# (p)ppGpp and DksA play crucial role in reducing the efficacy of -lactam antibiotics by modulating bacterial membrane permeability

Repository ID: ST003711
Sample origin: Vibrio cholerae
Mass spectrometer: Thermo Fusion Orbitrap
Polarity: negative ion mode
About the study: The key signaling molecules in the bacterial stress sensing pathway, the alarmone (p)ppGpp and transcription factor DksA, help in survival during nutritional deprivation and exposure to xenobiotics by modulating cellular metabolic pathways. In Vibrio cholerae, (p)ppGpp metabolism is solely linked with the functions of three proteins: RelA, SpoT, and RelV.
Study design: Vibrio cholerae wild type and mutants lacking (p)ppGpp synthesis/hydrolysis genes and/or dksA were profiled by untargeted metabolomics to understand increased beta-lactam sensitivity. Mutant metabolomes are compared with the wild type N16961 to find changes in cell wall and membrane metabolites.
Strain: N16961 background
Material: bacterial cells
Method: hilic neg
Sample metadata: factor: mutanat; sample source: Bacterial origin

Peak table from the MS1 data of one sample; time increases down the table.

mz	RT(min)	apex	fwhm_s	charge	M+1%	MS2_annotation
336.9711	7.17	1.2e6	7	1	9
238.9941	7.17	1.1e6	5	-	-
434.9482	7.17	5.6e5	7	-	-
294.9605	7.17	3.5e5	7	-	-
224.9783	7.17	1.3e5	7	-	-
320.9971	7.20	1.9e6	5	1	8
278.9866	7.20	4.5e5	5	-	-
360.9897	7.20	4.1e5	7	-	-
306.9815	7.20	3.2e5	5	-	-
388.9845	7.20	2.5e5	7	-	-
582.9805	7.20	1.3e5	5	-	-
119.0168	7.20	7.3e4	14	-	-
598.9548	7.20	6.7e4	10	-	-
140.9947	7.20	6.1e4	5	-	-
179.0381	7.20	6.0e4	18	-	-
403.0002	7.23	1.1e6	7	1	10
590.9679	7.23	1.7e5	5	-	-
508.9646	7.23	1.4e5	7	-	-
524.9958	7.23	1.1e5	5	-	-
552.9909	7.23	1.1e5	7	-	-
141.0349	7.26	1.0e5	23	-	-
276.9919	7.29	1.7e5	21	-	-
280.9788	7.29	1.5e5	21	-	-
614.9864	7.29	1.1e5	21	-	-
396.9719	7.29	1.0e5	23	-	-
680.9582	7.29	9.0e4	16	1	28
450.9801	7.29	7.7e4	10	-	-
127.0011	7.32	7.5e6	21	1	3
116.9723	7.32	4.1e5	32	-	-
331.0001	7.32	3.0e5	21	1	7
140.9957	7.32	2.1e5	10	-	-
112.9855	7.32	2.0e5	19	-	-
642.9813	7.32	1.9e5	19	1	17
248.9970	7.32	1.9e5	23	-	-
358.9951	7.32	1.7e5	19	1	14
141.0367	7.32	1.7e5	14	-	-
495.0063	7.32	1.4e5	19	1	16
440.9981	7.32	1.3e5	18	-	-
118.9694	7.32	1.2e5	35	-	-
696.9895	7.32	1.2e5	19	-	-
586.9746	7.32	1.2e5	18	1	23
523.0012	7.32	1.0e5	18	1	22
532.9831	7.32	7.9e4	21	-	-
140.9991	7.32	6.6e4	21	-	-
282.9759	7.32	6.3e4	21	-	-
209.0044	7.35	1.3e6	21	1	6
124.0015	7.35	2.0e5	14	-	-
346.0190	7.35	1.9e5	19	-	-
444.9848	7.35	1.2e5	19	1	12
526.9879	7.35	8.8e4	19	-	-
127.9964	7.35	7.0e4	21	-	-
492.9905	7.38	8.9e5	19	-	-
292.0110	7.38	2.4e5	19	1	27
615.9955	7.38	2.2e5	14	1	14
560.9780	7.38	1.9e5	19	1	15
413.0032	7.38	1.8e5	19	1	13
724.9844	7.38	1.5e5	16	1	16
668.9776	7.38	1.5e5	16	-	-
844.9645	7.38	1.5e5	19	1	23
478.9750	7.38	1.5e5	19	-	-
806.9878	7.38	1.2e5	18	-	-
690.9920	7.38	1.1e5	16	-	-
888.9912	7.38	1.1e5	16	1	23
970.9946	7.38	8.1e4	16	-	-
656.9969	7.41	1.2e6	18	1	17
574.9937	7.41	1.2e6	18	1	14
410.9875	7.41	7.0e5	19	1	11
591.0252	7.41	3.0e5	19	1	15
697.9986	7.41	2.8e5	14	1	13
926.9679	7.41	1.8e5	16	-	-
709.9796	7.41	1.8e5	16	1	18
141.0322	7.41	1.7e5	14	-	-
750.9810	7.41	1.3e5	16	-	-
627.9761	7.41	1.3e5	18	2	39
791.9828	7.41	1.3e5	14	2	50
832.9845	7.41	1.2e5	12	-	-
141.4629	7.41	1.1e5	9	-	-
762.9613	7.41	1.1e5	19	-	-
860.9959	7.41	8.0e4	16	-	-
605.0046	7.41	7.1e4	18	-	-
616.4970	7.41	6.9e4	12	2	45
854.9974	7.41	6.1e4	14	-	-
141.0168	7.44	1.0e8	21	1	4
373.0106	7.44	2.9e6	19	1	9
345.0157	7.44	2.1e6	19	-	-
455.0136	7.44	1.8e6	19	1	13
797.0421	7.44	9.5e5	14	1	21
509.0218	7.44	8.9e5	19	1	15
821.0034	7.44	7.3e5	14	1	20
903.0068	7.44	6.0e5	14	1	22
879.0454	7.44	4.2e5	14	1	25
985.0102	7.44	3.6e5	12	1	21
128.0045	7.44	2.3e5	11	-	-
961.0488	7.44	2.2e5	12	1	21
362.9819	7.44	1.8e5	21	1	14
780.0020	7.44	1.6e5	14	2	49
862.0048	7.44	1.3e5	11	1	18
778.9927	7.44	1.2e5	19	-	-
850.0246	7.44	9.6e4	12	1	30
865.0295	7.44	9.1e4	16	-	-
739.5021	7.44	8.7e4	14	-	-
932.0283	7.44	8.2e4	9	-	-
973.0298	7.44	8.0e4	7	-	-
873.9860	7.44	7.0e4	12	2	70
914.9872	7.44	6.8e4	9	-	-
944.0085	7.44	6.8e4	11	-	-
533.9926	7.44	6.4e4	16	-	-
947.0327	7.44	6.3e4	16	-	-
891.5280	7.44	6.2e4	9	-	-
575.4956	7.44	6.2e4	12	-	-
843.0161	7.44	6.0e4	12	-	-
802.0150	7.44	5.9e4	9	2	49
305.0233	7.46	2.9e7	18	1	9
387.0263	7.46	2.3e7	18	1	11
223.0201	7.46	1.7e7	19	1	7
469.0293	7.46	1.4e7	18	1	12
551.0325	7.46	9.1e6	14	1	15
633.0355	7.46	5.1e6	14	1	17
291.0076	7.46	3.2e6	19	-	-
715.0386	7.46	3.0e6	14	1	19
537.0168	7.46	1.3e6	19	1	15
427.0187	7.46	1.2e6	19	1	12
739.0002	7.46	9.8e5	14	1	17
619.0200	7.46	8.0e5	16	1	16
701.0232	7.46	4.8e5	16	1	24
783.0263	7.46	1.6e5	16	1	24
768.0213	7.46	1.4e5	11	-	-
809.0229	7.46	1.3e5	12	2	52
727.0197	7.46	1.2e5	11	-	-
698.5003	7.46	1.1e5	14	-	-
493.9941	7.46	1.1e5	19	1	27
140.9973	7.46	1.1e5	21	-	-
608.9898	7.46	1.0e5	18	-	-
657.4988	7.46	9.6e4	14	-	-
649.9891	7.46	8.9e4	16	-	-
731.9924	7.46	8.8e4	14	-	-
772.9948	7.46	7.3e4	14	-	-
838.0437	7.46	6.4e4	12	2	63
263.0127	7.49	1.8e6	23	1	7
485.0033	7.49	7.9e5	7	1	13
567.0064	7.49	7.1e5	7	1	12
649.0097	7.49	4.8e5	7	1	16
181.0094	7.49	4.6e5	23	1	5
731.0129	7.49	2.8e5	9	-	-
140.9961	7.49	2.4e5	12	-	-
141.0384	7.49	1.8e5	7	-	-
140.5723	7.49	1.7e5	11	3	13
813.0165	7.49	1.3e5	5	1	18
754.9741	7.49	1.3e5	7	-	-
404.0036	7.49	9.0e4	7	-	-
634.9938	7.49	7.4e4	7	-	-
836.9772	7.49	7.3e4	9	-	-
918.9805	7.49	6.8e4	7	-	-
895.0197	7.49	6.8e4	9	-	-
141.1153	7.49	6.0e4	16	-	-
320.9971	7.52	6.8e5	9	-	-
99.0062	7.52	5.7e5	28	1	4
360.9897	7.52	2.0e5	7	-	-
590.9679	7.52	1.8e5	7	-	-
442.9928	7.52	1.5e5	7	1	13
672.9709	7.52	1.5e5	9	-	-
238.9941	7.52	1.4e5	9	-	-
524.9957	7.52	1.3e5	7	-	-
508.9646	7.52	1.3e5	7	-	-
306.9816	7.52	8.9e4	7	-	-
322.9953	7.52	6.2e4	7	-	-
246.9813	7.55	2.4e5	7	-	-
328.9844	7.55	2.1e5	25	-	-
278.9866	7.55	1.3e5	9	-	-
426.9615	7.55	7.3e4	11	-	-
262.9553	7.61	7.8e4	21	-	-
125.0430	7.64	6.6e4	11	-	-
96.9696	8.08	1.9e5	845	-	-	H2O4P-
89.0242	8.29	5.9e4	23	-	-
145.0981	8.53	6.6e5	12	1	7
173.1043	8.61	1.5e5	12	1	8	C6H13N4O2-
122.0246	8.67	6.9e4	124	-	-
98.9667	8.67	6.0e4	55	-	-
121.0293	9.03	6.4e4	156	-	-
122.0246	10.09	6.7e4	43	-	-
122.0246	10.89	6.7e4	55	-	-
89.0242	10.89	6.2e4	186	-	-
122.0246	11.60	6.4e4	96	-	-
116.9723	12.48	6.4e4	34	-	-
116.9723	12.84	5.9e4	9	-	-
121.0293	13.55	6.4e4	236	-	-
116.9723	14.38	6.2e4	76	-	-
201.0255	16.22	7.9e4	478	-	-
122.0246	16.28	7.3e4	207	-	-
108.9018	16.31	6.1e4	55	-	-
122.0246	16.61	6.8e4	27	-	-
217.0031	16.96	1.3e5	631	-	-
122.0246	17.22	7.4e4	42	-	-
122.0246	17.69	6.5e4	24	-	-
122.0246	18.10	7.1e4	129	-	-
89.0242	19.10	7.0e4	361	-	-
297.1532	19.39	2.6e5	11	1	17	C16H25O3S-
311.1689	19.42	9.4e5	9	1	20	C17H27O3S-
325.1845	19.45	7.9e5	9	1	18
279.2331	19.45	1.0e5	9	1	18
255.2331	19.48	1.0e6	12	1	17	C16H31O2-
339.2001	19.48	1.8e5	9	1	19
281.2488	19.51	2.0e5	11	1	20
283.2644	19.54	9.3e5	14	1	21
227.0049	19.57	1.1e5	668	1	6
166.9836	19.60	1.5e5	666	-	-
155.0016	19.69	1.5e5	804	-	-
134.8945	20.13	6.6e4	64	-	-
135.9208	21.87	6.4e4	39	-	-
195.8108	22.02	6.9e4	74	-	-
197.8079	22.26	8.9e4	76	-	-
